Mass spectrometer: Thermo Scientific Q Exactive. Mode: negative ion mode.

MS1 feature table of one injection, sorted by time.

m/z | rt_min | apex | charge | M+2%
339.928 | 2.36 | 1.3e5 | - | -
177.997 | 2.36 | 1.1e5 | - | -
351.221 | 2.36 | 7.6e4 | - | -
773.589 | 2.36 | 6.3e4 | 1 | -
221.987 | 2.36 | 5.6e4 | - | -
138.056 | 2.36 | 4.9e4 | - | -
287.612 | 2.36 | 4.2e4 | - | -
277.217 | 2.37 | 7.6e4 | - | -
511.473 | 2.37 | 6.4e4 | 1 | -
116.035 | 2.37 | 5.1e4 | - | -
91.030 | 2.37 | 4.8e4 | - | -
243.900 | 2.37 | 4.6e4 | - | -
107.050 | 2.37 | 4.3e4 | - | -
171.012 | 2.37 | 4.0e4 | - | -
241.218 | 2.38 | 3.8e5 | 1 | -
823.740 | 2.38 | 4.7e4 | - | -
255.363 | 2.39 | 3.7e5 | - | -
529.463 | 2.39 | 2.0e5 | 1 | -
254.031 | 2.39 | 6.7e4 | - | -
679.318 | 2.39 | 5.8e4 | 1 | -
301.218 | 2.40 | 2.0e5 | 1 | -
255.105 | 2.40 | 1.6e5 | - | -
697.292 | 2.40 | 9.8e4 | - | -
143.991 | 2.40 | 8.8e4 | - | -
214.109 | 2.40 | 7.0e4 | - | -
275.046 | 2.40 | 6.5e4 | - | -
163.040 | 2.40 | 6.1e4 | - | -
95.010 | 2.40 | 4.7e4 | - | -
669.532 | 2.40 | 4.4e4 | - | -
271.228 | 2.40 | 4.4e4 | - | -
630.496 | 2.40 | 4.3e4 | - | -
473.400 | 2.40 | 4.3e4 | - | -
239.202 | 2.40 | 4.1e4 | - | -
621.474 | 2.40 | 3.5e4 | - | -
891.532 | 2.40 | 3.4e4 | - | -
655.422 | 2.41 | 2.2e5 | - | -
599.490 | 2.41 | 2.1e5 | 1 | -
251.014 | 2.41 | 1.3e5 | - | -
683.584 | 2.41 | 1.1e5 | - | -
149.024 | 2.41 | 8.7e4 | - | -
277.181 | 2.41 | 6.7e4 | - | -
613.506 | 2.41 | 5.7e4 | - | -
729.590 | 2.41 | 5.1e4 | 1 | -
641.537 | 2.41 | 5.0e4 | 1 | -
171.056 | 2.41 | 4.6e4 | - | -
225.186 | 2.41 | 4.5e4 | - | -
255.067 | 2.41 | 4.3e4 | - | -
313.239 | 2.42 | 5.0e4 | - | -
297.244 | 2.43 | 4.0e5 | 1 | -
154.015 | 2.43 | 2.2e5 | - | -
701.558 | 2.43 | 9.5e4 | 1 | -
585.329 | 2.43 | 7.4e4 | - | -
233.155 | 2.44 | 3.7e5 | 1 | -
293.176 | 2.44 | 2.2e5 | 1 | -
656.426 | 2.44 | 9.1e4 | 1 | -
684.588 | 2.44 | 4.9e4 | - | -
221.155 | 2.44 | 4.2e4 | - | -
444.251 | 2.44 | 3.8e4 | - | -
236.106 | 2.44 | 3.7e4 | - | -
253.124 | 2.45 | 5.6e4 | - | -
220.147 | 2.45 | 3.5e4 | - | -
200.174 | 2.47 | 7.8e4 | - | -
343.171 | 2.47 | 7.7e4 | - | -
94.951 | 2.48 | 5.2e4 | - | -
242.176 | 2.49 | 6.0e4 | - | -
122.025 | 2.49 | 5.4e4 | - | -
94.951 | 2.49 | 3.9e4 | - | -
269.212 | 2.50 | 4.2e5 | 1 | -
113.024 | 2.50 | 2.5e5 | - | -
188.952 | 2.50 | 2.5e5 | - | -
164.035 | 2.50 | 1.9e5 | - | -
190.949 | 2.50 | 1.5e5 | - | -
120.045 | 2.50 | 8.9e4 | - | -
502.420 | 2.50 | 8.3e4 | - | -
177.092 | 2.50 | 8.0e4 | - | -
295.228 | 2.50 | 7.8e4 | - | -
142.020 | 2.50 | 4.9e4 | - | -
255.197 | 2.50 | 4.0e4 | - | -
121.944 | 2.50 | 3.5e4 | - | -
390.240 | 2.50 | 3.4e4 | - | -
477.359 | 2.50 | 3.4e4 | - | -
443.248 | 2.51 | 2.6e5 | 1 | -
149.010 | 2.51 | 2.2e5 | - | -
185.155 | 2.51 | 2.0e5 | - | -
367.213 | 2.51 | 1.8e5 | - | -
401.088 | 2.51 | 1.6e5 | - | -
91.022 | 2.51 | 1.2e5 | - | -
213.015 | 2.51 | 1.2e5 | - | -
297.047 | 2.51 | 1.1e5 | - | -
395.244 | 2.51 | 1.0e5 | - | -
132.045 | 2.51 | 1.0e5 | - | -
698.287 | 2.51 | 1.0e5 | - | -
265.181 | 2.51 | 9.3e4 | - | -
305.024 | 2.51 | 8.5e4 | - | -
166.040 | 2.51 | 8.4e4 | - | -
312.299 | 2.51 | 7.2e4 | - | -
196.025 | 2.51 | 6.3e4 | - | -
95.952 | 2.51 | 5.6e4 | - | -
136.991 | 2.51 | 5.6e4 | - | -
247.170 | 2.51 | 5.2e4 | - | -
142.996 | 2.51 | 4.0e4 | - | -
140.986 | 2.51 | 4.0e4 | - | -
473.385 | 2.52 | 4.2e5 | 1 | -
420.250 | 2.52 | 3.7e5 | - | -
299.259 | 2.52 | 2.4e5 | - | -
498.274 | 2.52 | 2.1e5 | - | -
179.035 | 2.52 | 1.7e5 | - | -
314.078 | 2.52 | 1.5e5 | - | -
539.252 | 2.52 | 1.5e5 | - | -
487.364 | 2.52 | 1.2e5 | - | -
133.992 | 2.52 | 1.2e5 | - | -
215.119 | 2.52 | 1.1e5 | - | -
373.046 | 2.52 | 8.8e4 | - | -
367.358 | 2.52 | 7.4e4 | - | -
104.458 | 2.52 | 7.0e4 | - | -
210.932 | 2.52 | 6.3e4 | - | -
515.432 | 2.52 | 6.3e4 | - | -
641.573 | 2.52 | 6.3e4 | - | -
112.972 | 2.52 | 5.8e4 | - | -
136.016 | 2.52 | 5.7e4 | - | -
239.129 | 2.52 | 5.3e4 | - | -
457.226 | 2.53 | 3.4e5 | - | -
467.244 | 2.53 | 3.2e5 | 1 | -
431.337 | 2.53 | 2.9e5 | 1 | -
436.246 | 2.53 | 1.8e5 | - | -
524.270 | 2.53 | 1.3e5 | - | -
423.306 | 2.53 | 8.5e4 | - | -
479.338 | 2.53 | 8.4e4 | - | -
585.510 | 2.53 | 7.4e4 | - | -
301.166 | 2.54 | 4.2e5 | - | -
501.416 | 2.54 | 2.4e5 | - | -
421.309 | 2.54 | 2.0e5 | - | -
792.574 | 2.54 | 1.9e5 | - | -
613.542 | 2.54 | 1.7e5 | - | -
211.134 | 2.54 | 1.5e5 | - | -
415.307 | 2.54 | 1.3e5 | - | -
218.896 | 2.54 | 1.2e5 | - | -
402.294 | 2.54 | 1.1e5 | - | -
669.164 | 2.54 | 9.2e4 | - | -
165.894 | 2.55 | 3.9e5 | - | -
722.599 | 2.55 | 3.1e5 | - | -
182.825 | 2.55 | 2.8e5 | - | -
438.243 | 2.55 | 2.6e5 | - | -
208.935 | 2.55 | 1.9e5 | - | -
225.025 | 2.55 | 9.5e4 | - | -
374.477 | 2.55 | 6.3e4 | - | -
467.256 | 2.55 | 5.9e4 | - | -
298.943 | 2.56 | 2.8e5 | - | -
180.827 | 2.56 | 2.5e5 | - | -
400.307 | 2.56 | 2.1e5 | - | -
340.203 | 2.56 | 1.4e5 | - | -
185.082 | 2.56 | 1.2e5 | - | -
250.003 | 2.56 | 4.9e4 | - | -
241.181 | 2.56 | 4.3e4 | - | -
421.334 | 2.56 | 1.6e5 | - | -
224.028 | 2.56 | 1.4e5 | - | -
119.947 | 2.56 | 1.4e5 | - | -
237.150 | 2.56 | 6.0e4 | - | -
100.737 | 2.57 | 3.6e5 | - | -
372.275 | 2.57 | 3.1e5 | - | -
659.547 | 2.57 | 2.6e5 | - | -
433.332 | 2.57 | 2.4e5 | - | -
715.610 | 2.57 | 2.3e5 | 1 | -
688.582 | 2.57 | 1.8e5 | - | -
747.599 | 2.57 | 1.8e5 | - | -
309.174 | 2.57 | 1.4e5 | - | -
367.253 | 2.57 | 7.1e4 | - | -
100.856 | 2.57 | 7.0e4 | - | -
353.200 | 2.57 | 4.9e4 | - | -
77.934 | 2.57 | 4.3e4 | - | -
373.261 | 2.58 | 3.8e5 | - | -
269.249 | 2.58 | 2.2e5 | - | -
240.059 | 2.58 | 2.1e5 | - | -
254.882 | 2.58 | 1.4e5 | - | -
184.823 | 2.58 | 1.3e5 | - | -
182.825 | 2.59 | 2.3e5 | - | -
271.228 | 2.59 | 2.2e5 | - | -
361.065 | 2.59 | 1.6e5 | - | -
496.239 | 2.60 | 1.8e5 | - | -
164.035 | 2.60 | 1.7e5 | - | -
140.986 | 2.60 | 1.6e5 | - | -
312.172 | 2.60 | 1.3e5 | - | -
122.023 | 2.60 | 6.4e4 | - | -
418.602 | 2.61 | 4.0e5 | - | -
255.104 | 2.61 | 3.2e5 | - | -
255.365 | 2.61 | 2.8e5 | 1 | -
449.173 | 2.61 | 2.4e5 | - | -
487.400 | 2.61 | 1.7e5 | - | -
80.940 | 2.61 | 1.7e5 | - | -
763.521 | 2.61 | 1.4e5 | - | -
78.941 | 2.61 | 1.4e5 | - | -
130.060 | 2.61 | 6.0e4 | - | -
297.244 | 2.62 | 4.1e5 | 1 | -
179.038 | 2.62 | 4.0e5 | - | -
470.243 | 2.62 | 3.7e5 | - | -
687.578 | 2.62 | 3.2e5 | - | -
511.220 | 2.62 | 2.3e5 | - | -
371.281 | 2.62 | 2.1e5 | - | -
347.244 | 2.62 | 1.9e5 | - | -
407.257 | 2.62 | 1.8e5 | - | -
